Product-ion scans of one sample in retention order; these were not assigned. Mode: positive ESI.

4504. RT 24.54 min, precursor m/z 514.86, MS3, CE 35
233.231 <3>
355.001 <7>
391.987 <6>
399.426 <3>
434.848 <18>
439.991 <11>
446.220 <2>
448.989 <5>
457.511 <11>
497.934 <5>
506.101 <100>
506.932 <7>

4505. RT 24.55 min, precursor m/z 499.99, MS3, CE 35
230.143 <5>
297.129 <31>
376.964 <79>
414.355 <11>
441.864 <22>
450.387 <28>
452.444 <3>
474.078 <27>
483.724 <14>
491.606 <100>

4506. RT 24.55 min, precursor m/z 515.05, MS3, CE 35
334.859 <4>
363.577 <4>
383.622 <5>
391.978 <9>
439.878 <10>
447.818 <5>
449.027 <8>
456.284 <3>
465.492 <6>
470.526 <3>
497.291 <14>
497.972 <10>
506.092 <100>
506.919 <12>

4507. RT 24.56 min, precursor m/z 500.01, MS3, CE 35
219.066 <13>
310.519 <11>
368.205 <9>
376.883 <23>
378.134 <13>
384.127 <18>
420.165 <22>
433.815 <47>
434.449 <38>
450.392 <25>
451.017 <10>
482.934 <8>
491.460 <100>
492.434 <26>

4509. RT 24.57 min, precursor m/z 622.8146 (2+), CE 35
460.821 <4>
467.054 <5>
499.994 <87>
514.980 <100>
524.047 <9>
568.940 <4>
571.897 <8>
580.852 <13>
581.514 <5>
586.954 <15>
595.949 <16>
604.166 <5>
605.014 <66>
614.057 <15>

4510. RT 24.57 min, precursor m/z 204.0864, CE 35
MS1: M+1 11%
95.882 <16>
113.895 <62>
126.017 <42>
126.974 <6>
137.983 <23>
143.949 <55>
144.915 <16>
150.055 <6>
155.963 <26>
162.097 <5>
162.983 <6>
167.956 <100>
185.989 <56>
187.009 <8>

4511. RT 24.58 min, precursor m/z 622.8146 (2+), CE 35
460.848 <12>
500.044 <85>
514.929 <75>
515.585 <32>
524.213 <10>
533.064 <8>
572.081 <5>
581.115 <15>
587.099 <22>
595.885 <14>
605.077 <100>
606.021 <5>
613.880 <45>
614.533 <6>

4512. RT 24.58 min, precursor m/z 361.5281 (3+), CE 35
219.086 <12>
247.015 <20>
333.683 <22>
343.488 <14>
349.837 <100>
355.835 <9>
376.781 <43>
391.818 <58>
392.477 <11>
400.930 <53>
409.928 <8>
450.366 <7>
465.456 <63>
474.456 <29>

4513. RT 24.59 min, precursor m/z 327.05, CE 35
190.963 <13>
200.892 <22>
211.057 <48>
212.015 <15>
213.146 <23>
251.018 <89>
269.328 <34>
270.277 <91>
271.326 <22>
273.290 <14>
281.005 <20>
308.119 <25>
309.279 <100>
320.927 <58>

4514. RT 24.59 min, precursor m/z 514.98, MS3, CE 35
218.772 <3>
314.878 <3>
363.162 <5>
382.833 <3>
391.884 <10>
440.051 <5>
449.003 <13>
456.592 <9>
457.394 <7>
465.736 <19>
489.407 <6>
497.406 <4>
505.826 <47>
506.506 <100>

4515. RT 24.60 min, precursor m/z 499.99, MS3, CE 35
376.729 <4>
425.394 <27>
433.714 <13>
438.328 <9>
450.304 <18>
491.540 <100>
492.249 <42>

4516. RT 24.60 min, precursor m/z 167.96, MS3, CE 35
99.054 <10>
107.905 <8>
108.911 <4>
109.980 <44>
121.922 <5>
125.991 <100>
126.952 <9>
137.901 <21>
140.154 <14>
150.037 <33>

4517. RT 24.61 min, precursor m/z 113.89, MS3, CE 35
95.945 <100>

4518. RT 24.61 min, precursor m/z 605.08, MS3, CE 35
491.468 <11>
499.974 <52>
506.097 <9>
515.025 <100>
523.886 <15>
533.478 <8>
545.958 <10>
554.138 <12>
569.088 <14>
572.006 <20>
577.985 <6>
580.864 <10>
587.053 <60>
596.408 <16>

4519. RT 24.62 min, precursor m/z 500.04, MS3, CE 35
348.385 <2>
368.583 <8>
376.953 <15>
403.472 <2>
425.236 <2>
434.037 <16>
442.894 <6>
450.459 <15>
482.487 <3>
484.588 <2>
491.487 <100>

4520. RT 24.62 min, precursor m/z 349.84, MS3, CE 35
218.986 <7>
247.123 <17>
310.930 <3>
333.650 <100>
334.872 <22>
337.900 <6>
340.813 <7>
343.715 <4>

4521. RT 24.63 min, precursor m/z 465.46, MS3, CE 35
299.736 <7>
376.517 <6>
381.630 <7>
399.485 <11>
408.530 <5>
439.255 <5>
447.994 <22>
456.588 <100>
457.476 <6>

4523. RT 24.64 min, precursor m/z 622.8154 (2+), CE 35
460.899 <11>
499.956 <100>
506.445 <4>
514.881 <90>
515.521 <23>
523.990 <12>
532.917 <9>
568.797 <8>
571.879 <5>
580.948 <12>
587.017 <20>
595.923 <24>
604.981 <91>
613.954 <22>

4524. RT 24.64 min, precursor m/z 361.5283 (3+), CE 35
219.116 <13>
247.084 <18>
333.709 <17>
349.726 <100>
355.698 <8>
376.913 <31>
391.761 <49>
392.437 <16>
400.926 <51>
409.822 <12>
450.357 <10>
465.354 <36>
474.440 <31>
483.458 <8>

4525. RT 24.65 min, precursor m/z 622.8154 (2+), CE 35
461.109 <13>
500.023 <85>
515.107 <100>
515.961 <8>
532.941 <8>
542.192 <7>
571.871 <14>
572.905 <10>
580.807 <10>
587.094 <20>
596.164 <33>
604.799 <58>
605.421 <43>
614.112 <54>

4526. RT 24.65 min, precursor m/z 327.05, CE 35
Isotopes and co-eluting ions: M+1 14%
183.093 <15>
192.080 <14>
200.832 <29>
211.058 <22>
246.162 <14>
250.940 <64>
269.266 <38>
270.256 <35>
291.002 <44>
309.219 <95>
311.300 <13>
315.223 <39>
318.055 <57>
321.171 <100>

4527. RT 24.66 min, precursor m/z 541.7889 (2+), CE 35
456.034 <2>
460.839 <6>
472.844 <3>
499.959 <43>
505.878 <6>
506.495 <2>
513.240 <2>
515.037 <100>
516.169 <2>
523.875 <32>
524.498 <17>
532.855 <93>
533.523 <22>

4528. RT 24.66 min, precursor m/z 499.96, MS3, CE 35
219.243 <5>
359.673 <2>
377.009 <11>
416.277 <6>
425.109 <11>
433.897 <24>
441.877 <13>
450.880 <6>
471.200 <3>
473.488 <5>
482.312 <3>
483.095 <4>
491.297 <100>
491.913 <5>

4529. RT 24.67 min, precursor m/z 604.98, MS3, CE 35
491.521 <9>
499.837 <42>
514.914 <100>
515.529 <17>
527.527 <3>
533.004 <24>
539.397 <37>
544.979 <14>
554.135 <50>
559.927 <16>
572.336 <51>
578.266 <7>
586.768 <20>
587.536 <35>

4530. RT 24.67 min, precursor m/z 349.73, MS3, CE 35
205.053 <3>
219.124 <13>
220.106 <3>
247.076 <14>
333.645 <100>
334.557 <3>
337.703 <4>
340.943 <6>

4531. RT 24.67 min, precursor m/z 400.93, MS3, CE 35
276.109 <4>
368.167 <4>
376.874 <100>
377.559 <18>
383.100 <22>
391.905 <86>

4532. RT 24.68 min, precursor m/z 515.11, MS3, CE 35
392.130 <4>
434.836 <3>
449.258 <17>
456.829 <3>
457.564 <3>
465.588 <6>
497.325 <2>
506.201 <100>
507.017 <10>

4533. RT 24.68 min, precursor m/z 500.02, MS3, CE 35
219.035 <2>
232.192 <3>
285.846 <2>
320.026 <6>
377.114 <12>
378.024 <7>
424.974 <2>
433.959 <9>
434.560 <3>
442.873 <8>
450.441 <13>
451.517 <5>
491.470 <100>
492.134 <14>

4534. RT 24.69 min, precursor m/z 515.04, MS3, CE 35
347.536 <3>
383.742 <4>
413.265 <3>
425.691 <4>
439.913 <13>
448.995 <12>
465.666 <9>
483.378 <5>
488.633 <3>
497.434 <6>
499.936 <3>
506.156 <100>
506.847 <16>
507.728 <3>

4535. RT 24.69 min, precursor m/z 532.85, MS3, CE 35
448.833 <2>
449.450 <3>
491.440 <2>
494.055 <4>
497.505 <5>
499.990 <37>
506.101 <8>
515.021 <100>
523.857 <4>

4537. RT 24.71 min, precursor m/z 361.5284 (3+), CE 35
219.165 <12>
247.059 <26>
333.711 <14>
343.683 <20>
349.813 <100>
355.640 <12>
376.787 <33>
391.846 <69>
400.903 <49>
409.831 <19>
450.368 <12>
465.444 <53>
474.353 <16>
483.560 <9>

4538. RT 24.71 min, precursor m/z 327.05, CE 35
153.184 <26>
183.005 <7>
189.901 <11>
200.928 <13>
210.970 <24>
213.044 <10>
250.918 <33>
269.293 <38>
281.131 <12>
296.853 <21>
305.930 <9>
308.963 <100>
314.940 <11>
321.074 <53>

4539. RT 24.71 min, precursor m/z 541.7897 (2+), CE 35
460.795 <5>
472.932 <3>
499.928 <36>
506.149 <5>
515.124 <82>
524.150 <24>
533.050 <100>
633.513 <3>

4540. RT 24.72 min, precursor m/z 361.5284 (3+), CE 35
219.174 <8>
247.017 <23>
333.718 <18>
343.789 <15>
349.830 <100>
355.628 <30>
376.934 <35>
391.898 <55>
400.956 <53>
409.954 <19>
450.271 <6>
465.551 <36>
474.497 <25>
483.423 <8>

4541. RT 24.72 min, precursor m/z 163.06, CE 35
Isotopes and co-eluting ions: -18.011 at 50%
84.918 <4>
91.070 <3>
96.937 <5>
98.977 <2>
114.937 <6>
116.958 <72>
126.935 <14>
134.882 <24>
144.812 <100>

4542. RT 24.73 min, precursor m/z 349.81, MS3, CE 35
127.967 <2>
219.145 <17>
247.001 <16>
304.321 <4>
305.076 <2>
328.824 <3>
333.674 <100>
334.793 <7>
335.909 <3>
337.728 <18>
343.608 <16>

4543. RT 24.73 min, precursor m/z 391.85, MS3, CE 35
147.796 <2>
232.322 <3>
276.088 <3>
316.654 <3>
317.716 <3>
326.152 <12>
335.459 <6>
374.422 <14>
382.990 <100>
383.865 <7>

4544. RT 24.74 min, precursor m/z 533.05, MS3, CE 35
404.518 <2>
449.057 <4>
453.045 <2>
460.931 <4>
478.977 <4>
494.109 <4>
499.874 <61>
500.739 <4>
506.080 <7>
507.384 <2>
514.972 <100>
523.921 <4>
524.861 <4>

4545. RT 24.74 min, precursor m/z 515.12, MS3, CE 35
219.196 <9>
233.341 <3>
390.588 <8>
399.790 <4>
430.811 <2>
439.973 <15>
448.892 <42>
457.315 <7>
465.691 <8>
492.696 <2>
497.417 <8>
506.185 <100>
507.052 <5>

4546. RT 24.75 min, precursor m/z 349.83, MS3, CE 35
133.966 <4>
218.989 <33>
220.300 <7>
247.014 <8>
328.562 <4>
333.637 <100>
334.950 <3>
337.638 <6>
338.370 <3>
343.677 <2>

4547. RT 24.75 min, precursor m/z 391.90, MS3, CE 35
128.948 <4>
311.796 <6>
316.832 <5>
325.633 <7>
339.876 <6>
360.238 <5>
374.359 <24>
377.396 <3>
383.171 <100>
383.873 <43>
384.625 <3>

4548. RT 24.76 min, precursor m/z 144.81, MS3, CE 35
50.331 <64>
99.234 <59>
109.013 <30>
126.871 <100>

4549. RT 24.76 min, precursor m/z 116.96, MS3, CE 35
53.369 <37>
68.980 <39>
70.876 <14>
98.885 <100>

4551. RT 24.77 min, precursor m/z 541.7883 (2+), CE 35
461.234 <5>
467.269 <3>
485.225 <2>
500.020 <55>
505.899 <7>
506.770 <3>
514.866 <65>
515.508 <24>
523.992 <36>
532.867 <100>
533.552 <19>
643.784 <3>

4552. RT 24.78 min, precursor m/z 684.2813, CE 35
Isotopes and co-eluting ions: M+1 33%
287.024 <5>
398.344 <9>
422.247 <16>
432.048 <4>
450.268 <24>
506.403 <4>
515.219 <3>
516.349 <17>
523.259 <5>
526.246 <12>
533.209 <40>
534.332 <7>
551.276 <100>
666.332 <75>

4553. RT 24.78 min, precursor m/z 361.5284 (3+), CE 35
219.117 <10>
247.013 <20>
333.707 <27>
343.815 <19>
349.821 <100>
355.631 <32>
376.957 <26>
391.931 <39>
400.940 <66>
409.913 <38>
418.921 <8>
450.592 <8>
465.520 <36>
474.471 <28>

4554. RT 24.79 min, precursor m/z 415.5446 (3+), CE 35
311.612 <8>
355.780 <25>
359.727 <15>
361.830 <24>
397.832 <10>
403.752 <100>
404.854 <9>
466.951 <14>
499.984 <14>
514.955 <13>
523.888 <19>
532.877 <35>
533.590 <9>
541.864 <47>

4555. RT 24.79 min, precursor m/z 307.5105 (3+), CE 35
219.176 <7>
247.086 <6>
286.802 <2>
289.022 <4>
295.999 <5>
329.292 <7>
337.758 <38>
338.365 <11>
402.999 <12>
403.997 <2>
411.491 <100>

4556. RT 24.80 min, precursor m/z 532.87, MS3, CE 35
246.887 <4>
451.256 <2>
458.413 <3>
460.874 <4>
491.310 <2>
494.006 <12>
499.960 <69>
500.783 <5>
506.357 <11>
515.024 <100>
515.780 <4>
524.484 <8>

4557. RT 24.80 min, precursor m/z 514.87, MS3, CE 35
304.187 <3>
392.222 <12>
431.038 <5>
440.189 <4>
448.710 <15>
449.550 <11>
456.911 <5>
465.559 <17>
468.356 <3>
483.796 <5>
488.780 <6>
497.935 <16>
506.142 <100>
507.094 <14>

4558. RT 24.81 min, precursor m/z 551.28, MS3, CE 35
297.286 <5>
303.711 <3>
322.264 <3>
352.209 <6>
360.310 <5>
488.650 <3>
495.753 <3>
498.179 <9>
505.323 <3>
506.301 <2>
516.466 <18>
523.409 <16>
533.346 <100>
534.214 <16>

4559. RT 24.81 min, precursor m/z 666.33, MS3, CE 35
269.214 <12>
371.255 <17>
380.306 <79>
432.397 <14>
472.331 <16>
491.184 <67>
508.210 <29>
533.392 <33>
587.328 <22>
604.193 <9>
622.299 <20>
631.185 <35>
648.320 <100>
649.454 <11>

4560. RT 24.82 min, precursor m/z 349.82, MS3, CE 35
219.169 <25>
220.179 <4>
247.013 <45>
305.992 <4>
312.033 <6>
317.051 <8>
326.043 <5>
327.746 <11>
333.745 <100>
335.897 <4>
337.819 <59>
338.933 <5>
343.936 <22>

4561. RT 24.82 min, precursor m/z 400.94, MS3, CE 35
377.007 <68>
382.998 <6>
392.052 <100>

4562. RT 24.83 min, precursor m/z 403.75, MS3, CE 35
247.175 <4>
309.122 <3>
348.013 <34>
369.559 <18>
381.609 <71>
382.969 <5>
385.260 <26>
386.030 <4>
391.809 <100>

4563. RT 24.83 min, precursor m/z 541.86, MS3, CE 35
466.812 <18>
467.808 <24>
491.321 <7>
500.104 <42>
505.860 <22>
507.133 <20>
514.889 <24>
523.829 <4>
532.922 <100>

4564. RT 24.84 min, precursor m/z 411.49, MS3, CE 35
304.762 <2>
309.370 <12>
337.955 <7>
345.398 <4>
354.260 <4>
380.259 <4>
388.839 <4>
394.087 <6>
402.951 <100>

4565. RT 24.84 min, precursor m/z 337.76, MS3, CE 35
129.122 <4>
168.114 <3>
185.973 <8>
280.528 <7>
297.270 <14>
301.169 <7>
306.368 <5>
309.345 <6>
311.694 <3>
315.290 <8>
320.125 <22>
320.938 <10>
329.189 <100>
329.826 <27>

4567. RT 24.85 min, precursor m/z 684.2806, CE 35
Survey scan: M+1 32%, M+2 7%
286.949 <4>
422.148 <8>
432.227 <6>
450.163 <33>
508.218 <4>
515.290 <6>
516.271 <7>
523.173 <10>
526.320 <4>
533.203 <51>
534.357 <8>
551.271 <100>
648.345 <8>
666.413 <79>

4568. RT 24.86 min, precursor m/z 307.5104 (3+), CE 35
219.167 <5>
247.002 <7>
295.920 <5>
329.340 <7>
337.852 <48>
394.863 <2>
402.958 <13>
403.938 <3>
411.457 <100>
489.355 <2>

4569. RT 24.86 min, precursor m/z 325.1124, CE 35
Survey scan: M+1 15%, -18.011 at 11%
126.942 <4>
144.816 <4>
162.843 <4>
212.174 <6>
240.904 <3>
252.876 <3>
258.114 <2>
258.981 <8>
268.156 <100>
269.269 <52>
270.965 <10>
288.938 <47>
296.993 <2>
307.029 <15>

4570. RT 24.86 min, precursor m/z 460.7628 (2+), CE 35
219.075 <14>
247.028 <13>
337.849 <28>
338.600 <9>
411.521 <42>
443.355 <10>
452.494 <100>
489.300 <22>
657.362 <17>
674.446 <77>
675.543 <17>
770.496 <8>
788.640 <19>
822.651 <10>

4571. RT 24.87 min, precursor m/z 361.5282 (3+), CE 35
247.085 <15>
333.748 <16>
343.543 <9>
349.760 <100>
355.631 <25>
376.767 <12>
377.488 <7>
392.029 <26>
400.909 <48>
409.889 <26>
450.392 <10>
465.611 <21>
474.423 <28>
483.467 <8>

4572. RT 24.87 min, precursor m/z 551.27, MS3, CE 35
242.227 <5>
304.180 <3>
370.344 <7>
378.152 <4>
379.227 <4>
388.533 <6>
423.184 <4>
489.256 <3>
506.407 <6>
515.567 <29>
516.279 <28>
523.372 <4>
533.310 <100>
534.379 <24>

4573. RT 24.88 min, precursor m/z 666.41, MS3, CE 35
269.154 <15>
380.309 <85>
472.262 <14>
491.300 <21>
508.410 <32>
533.166 <14>
587.240 <41>
604.477 <56>
620.879 <16>
622.106 <19>
630.524 <17>
631.325 <38>
648.316 <100>
649.372 <29>

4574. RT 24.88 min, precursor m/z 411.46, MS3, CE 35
204.987 <4>
277.645 <2>
300.732 <8>
309.254 <15>
331.488 <3>
333.245 <3>
337.796 <15>
345.530 <3>
354.352 <12>
389.042 <13>
393.838 <15>
402.813 <100>
403.466 <20>

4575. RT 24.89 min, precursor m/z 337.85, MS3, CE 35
129.072 <6>
133.057 <2>
168.617 <3>
186.148 <10>
215.156 <3>
297.272 <3>
301.073 <2>
306.203 <5>
314.269 <2>
315.277 <9>
320.462 <24>
329.146 <100>
329.850 <17>

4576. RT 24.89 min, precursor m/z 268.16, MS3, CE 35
129.160 <5>
212.064 <100>
252.162 <5>

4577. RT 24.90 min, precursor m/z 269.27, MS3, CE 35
125.065 <7>
212.034 <25>
213.083 <100>
253.285 <2>
263.649 <3>

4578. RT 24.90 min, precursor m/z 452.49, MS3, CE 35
218.982 <51>
231.108 <32>
246.999 <100>
262.785 <28>
343.101 <40>
386.149 <20>
402.757 <75>
403.932 <82>
423.101 <25>
430.415 <33>
434.652 <85>
438.465 <31>
443.435 <44>

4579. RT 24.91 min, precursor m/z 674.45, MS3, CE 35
240.136 <4>
315.173 <6>
360.389 <7>
372.323 <6>
414.137 <3>
443.328 <13>
489.367 <19>
524.414 <100>
525.140 <10>
542.580 <67>
638.484 <5>
639.604 <4>
657.021 <28>
657.638 <70>

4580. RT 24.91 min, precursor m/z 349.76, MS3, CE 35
219.225 <8>
247.122 <11>
324.400 <4>
333.739 <100>
335.680 <4>
337.477 <10>
341.162 <9>
343.710 <3>
344.395 <2>

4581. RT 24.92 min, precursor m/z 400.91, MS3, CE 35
372.363 <6>
376.849 <47>
377.490 <15>
382.904 <22>
392.031 <100>

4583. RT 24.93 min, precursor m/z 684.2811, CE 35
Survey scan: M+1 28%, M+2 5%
286.872 <10>
398.135 <12>
422.028 <7>
450.293 <30>
515.808 <9>
516.511 <5>
523.296 <5>
526.252 <9>
533.207 <50>
534.228 <7>
551.376 <100>
624.813 <3>
648.484 <7>
666.388 <85>

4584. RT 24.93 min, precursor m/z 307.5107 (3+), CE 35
219.091 <4>
247.002 <6>
295.967 <5>
329.386 <6>
337.863 <46>
402.926 <14>
404.014 <3>
411.456 <100>

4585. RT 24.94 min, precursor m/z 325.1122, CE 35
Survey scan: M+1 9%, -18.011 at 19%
144.967 <2>
212.121 <4>
217.006 <3>
235.094 <3>
246.846 <3>
268.151 <100>
269.194 <62>
270.993 <12>
272.189 <2>
277.214 <2>
288.835 <58>
294.915 <2>
307.152 <17>
316.246 <2>

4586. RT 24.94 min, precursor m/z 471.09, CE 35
148.130 <22>
309.069 <17>
345.112 <17>
378.367 <19>
421.810 <17>
422.422 <27>
435.325 <25>
450.527 <50>
452.162 <100>
453.364 <58>
454.529 <18>
457.794 <55>
458.696 <38>
462.684 <30>

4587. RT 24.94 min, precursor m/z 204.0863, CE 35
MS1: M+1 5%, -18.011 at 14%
83.939 <6>
95.953 <15>
113.917 <55>
125.913 <36>
126.954 <5>
137.972 <25>
143.973 <57>
144.927 <11>
149.898 <9>
156.038 <24>
162.907 <4>
168.056 <100>
185.978 <57>
186.945 <6>

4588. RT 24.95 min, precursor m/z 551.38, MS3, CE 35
232.192 <9>
269.300 <10>
327.486 <5>
370.135 <6>
405.064 <10>
461.359 <7>
471.556 <5>
491.138 <13>
506.164 <15>
515.166 <8>
516.322 <65>
523.307 <9>
533.193 <100>
534.568 <9>

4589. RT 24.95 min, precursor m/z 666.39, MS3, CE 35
226.929 <14>
380.181 <61>
388.059 <12>
432.221 <18>
482.260 <10>
491.299 <56>
508.192 <19>
533.548 <35>
550.949 <11>
569.216 <16>
604.250 <24>
622.208 <25>
633.619 <19>
648.268 <100>

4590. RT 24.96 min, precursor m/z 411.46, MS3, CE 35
309.470 <15>
336.295 <6>
337.789 <9>
345.236 <3>
354.439 <7>
357.333 <2>
380.185 <2>
393.789 <6>
402.946 <100>

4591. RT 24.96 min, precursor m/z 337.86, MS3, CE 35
129.000 <7>
186.089 <17>
280.651 <6>
300.743 <7>
311.662 <9>
315.447 <7>
320.177 <15>
320.797 <7>
329.385 <100>

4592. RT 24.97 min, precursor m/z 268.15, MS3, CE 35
184.932 <3>
212.033 <100>
213.195 <3>
252.075 <4>

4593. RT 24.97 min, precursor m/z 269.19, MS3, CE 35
119.816 <3>
156.116 <2>
212.176 <52>
213.172 <100>
253.207 <7>

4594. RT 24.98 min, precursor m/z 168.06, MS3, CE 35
108.089 <6>
109.927 <100>
121.984 <24>
123.657 <5>
125.979 <81>
126.875 <7>
138.044 <14>
139.903 <16>
149.956 <61>

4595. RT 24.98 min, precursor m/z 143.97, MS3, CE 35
126.007 <100>

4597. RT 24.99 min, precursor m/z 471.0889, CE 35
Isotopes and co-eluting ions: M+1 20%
279.020 <12>
306.322 <7>
309.124 <32>
323.345 <6>
340.286 <5>
345.060 <14>
380.467 <27>
408.750 <16>
412.956 <22>
421.967 <26>
433.134 <16>
452.310 <100>
458.017 <49>
462.551 <35>

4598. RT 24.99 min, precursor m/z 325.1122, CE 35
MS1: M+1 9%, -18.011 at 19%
144.927 <6>
162.851 <5>
212.214 <4>
228.992 <4>
258.812 <16>
268.175 <100>
269.254 <62>
271.036 <12>
279.176 <4>
288.966 <45>
307.092 <28>

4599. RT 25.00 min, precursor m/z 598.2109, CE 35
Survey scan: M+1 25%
253.180 <7>
271.033 <100>
386.452 <10>
432.779 <17>
579.227 <8>
579.938 <22>
588.310 <3>
589.479 <22>

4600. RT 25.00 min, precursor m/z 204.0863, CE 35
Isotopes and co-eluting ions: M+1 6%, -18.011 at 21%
83.881 <5>
95.917 <13>
113.860 <53>
126.032 <37>
126.918 <5>
137.988 <26>
143.924 <62>
144.936 <10>
150.043 <7>
156.025 <28>
162.901 <5>
167.946 <100>
185.992 <53>
187.178 <4>

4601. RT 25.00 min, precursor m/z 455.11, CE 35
166.081 <3>
185.028 <4>
221.275 <4>
275.105 <18>
288.903 <6>
293.136 <95>
311.197 <6>
328.152 <11>
329.215 <100>
427.337 <6>
431.862 <8>
437.389 <25>
442.484 <4>
443.414 <5>

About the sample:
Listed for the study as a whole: food metagenome, blank sample
Acquired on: LTQ-FT (Thermo Fisher Scientific)
This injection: food: Lactic acid bacteria beverages; organism: food metagenome
Data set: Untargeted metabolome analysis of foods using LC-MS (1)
